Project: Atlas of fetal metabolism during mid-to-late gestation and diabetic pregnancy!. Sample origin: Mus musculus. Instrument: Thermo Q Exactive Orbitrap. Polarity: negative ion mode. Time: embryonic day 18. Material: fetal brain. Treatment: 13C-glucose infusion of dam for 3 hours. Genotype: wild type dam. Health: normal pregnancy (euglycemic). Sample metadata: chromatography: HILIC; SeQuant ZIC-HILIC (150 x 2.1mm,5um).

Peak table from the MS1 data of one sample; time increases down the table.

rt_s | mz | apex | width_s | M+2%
520 | 150.0386 | 1.2e5 | 19 | -
520 | 171.0399 | 1.2e5 | 22 | -
520 | 73.0281 | 1.1e5 | 25 | -
520 | 589.0237 | 6.0e4 | 9 | -
520 | 339.0561 | 5.8e4 | 16 | -
520 | 131.0246 | 5.1e4 | 19 | -
520 | 202.0711 | 5.1e4 | 34 | -
520 | 373.0282 | 4.9e4 | 13 | -
520 | 274.0409 | 3.9e4 | 25 | -
520 | 357.0667 | 3.6e4 | 13 | -
520 | 275.0442 | 3.5e4 | 13 | -
520 | 312.0249 | 3.4e4 | 12 | -
520 | 425.7838 | 3.3e4 | 19 | -
520 | 251.0029 | 3.2e4 | 22 | -
520 | 192.0126 | 3.0e4 | 25 | -
520 | 151.0420 | 2.9e4 | 13 | -
520 | 74.0314 | 2.3e4 | 13 | -
520 | 122.0233 | 1.9e4 | 22 | -
523 | 708.0583 | 1.2e5 | 16 | -
523 | 139.9909 | 1.1e5 | 19 | -
523 | 492.0653 | 1.1e5 | 16 | -
523 | 849.0779 | 8.7e4 | 13 | -
523 | 183.0305 | 7.0e4 | 44 | -
523 | 147.0769 | 4.8e4 | 28 | -
523 | 633.0843 | 4.3e4 | 13 | -
523 | 464.0466 | 4.0e4 | 16 | -
523 | 310.0091 | 3.1e4 | 13 | -
523 | 143.0699 | 2.1e4 | 28 | -
526 | 398.1293 | 1.4e5 | 22 | -
526 | 140.0029 | 1.1e5 | 19 | -
526 | 223.9932 | 5.7e4 | 22 | -
526 | 195.9683 | 5.6e4 | 16 | -
526 | 179.9905 | 5.1e4 | 16 | -
526 | 323.0769 | 5.1e4 | 28 | -
526 | 180.0033 | 5.0e4 | 19 | -
526 | 774.1033 | 4.3e4 | 13 | -
526 | 303.0000 | 3.5e4 | 16 | -
526 | 318.9770 | 3.0e4 | 13 | -
526 | 464.0956 | 2.8e4 | 16 | -
526 | 332.0383 | 2.8e4 | 16 | -
526 | 184.9534 | 2.3e4 | 19 | -
526 | 118.9972 | 2.2e4 | 25 | -
526 | 164.9538 | 1.9e4 | 22 | -
526 | 220.1461 | 1.8e4 | 31 | -
529 | 340.9966 | 1.8e5 | 19 | -
529 | 986.1245 | 1.6e5 | 13 | -
529 | 141.0075 | 1.3e5 | 22 | -
529 | 726.0689 | 1.1e5 | 13 | -
529 | 867.0870 | 7.8e4 | 13 | -
529 | 539.1480 | 4.5e4 | 16 | -
529 | 166.0213 | 3.6e4 | 205 | -
533 | 139.9677 | 1.6e5 | 25 | -
533 | 148.0230 | 1.6e5 | 16 | -
533 | 347.0389 | 1.5e5 | 19 | -
533 | 140.0294 | 1.4e5 | 28 | -
533 | 585.0508 | 1.4e5 | 16 | -
533 | 351.0988 | 1.1e5 | 28 | -
533 | 103.0297 | 8.8e4 | 16 | -
533 | 447.0946 | 8.5e4 | 22 | -
533 | 140.0184 | 8.2e4 | 16 | -
533 | 274.1403 | 7.1e4 | 22 | -
533 | 88.9866 | 6.3e4 | 19 | -
533 | 172.0239 | 5.5e4 | 41 | -
533 | 140.0209 | 5.0e4 | 16 | -
533 | 160.0237 | 4.7e4 | 13 | -
533 | 464.0044 | 4.2e4 | 13 | -
533 | 149.0264 | 3.5e4 | 13 | -
533 | 184.0602 | 2.9e4 | 38 | -
533 | 370.0302 | 2.7e4 | 13 | -
536 | 260.0883 | 1.6e5 | 22 | -
536 | 140.0272 | 1.5e5 | 25 | -
536 | 303.0939 | 1.4e5 | 16 | -
536 | 398.0516 | 1.4e5 | 13 | -
536 | 295.9657 | 1.3e5 | 13 | -
536 | 240.0176 | 1.3e5 | 22 | -
536 | 201.0507 | 1.1e5 | 16 | -
536 | 167.9960 | 9.9e4 | 19 | -
536 | 483.0755 | 9.8e4 | 13 | -
536 | 328.0602 | 9.0e4 | 16 | -
536 | 139.9874 | 8.0e4 | 25 | -
536 | 276.0830 | 7.2e4 | 16 | -
536 | 304.0701 | 6.2e4 | 12 | -
536 | 140.0319 | 5.9e4 | 16 | -
536 | 463.0628 | 5.8e4 | 13 | -
536 | 215.0318 | 5.2e4 | 16 | -
536 | 644.1791 | 5.0e4 | 19 | -
536 | 295.0806 | 5.0e4 | 19 | -
536 | 269.0901 | 2.7e4 | 16 | -
536 | 325.0763 | 2.7e4 | 19 | -
539 | 140.0558 | 1.7e5 | 28 | -
539 | 179.0624 | 1.6e5 | 19 | -
539 | 520.0255 | 1.4e5 | 12 | -
539 | 179.0279 | 1.4e5 | 25 | -
539 | 336.0689 | 1.2e5 | 19 | -
539 | 503.1604 | 1.1e5 | 25 | -
539 | 445.0813 | 1.0e5 | 16 | -
539 | 103.0022 | 1.0e5 | 25 | -
539 | 547.1672 | 9.9e4 | 12 | -
539 | 379.0677 | 9.5e4 | 16 | -
539 | 463.1129 | 9.2e4 | 12 | -
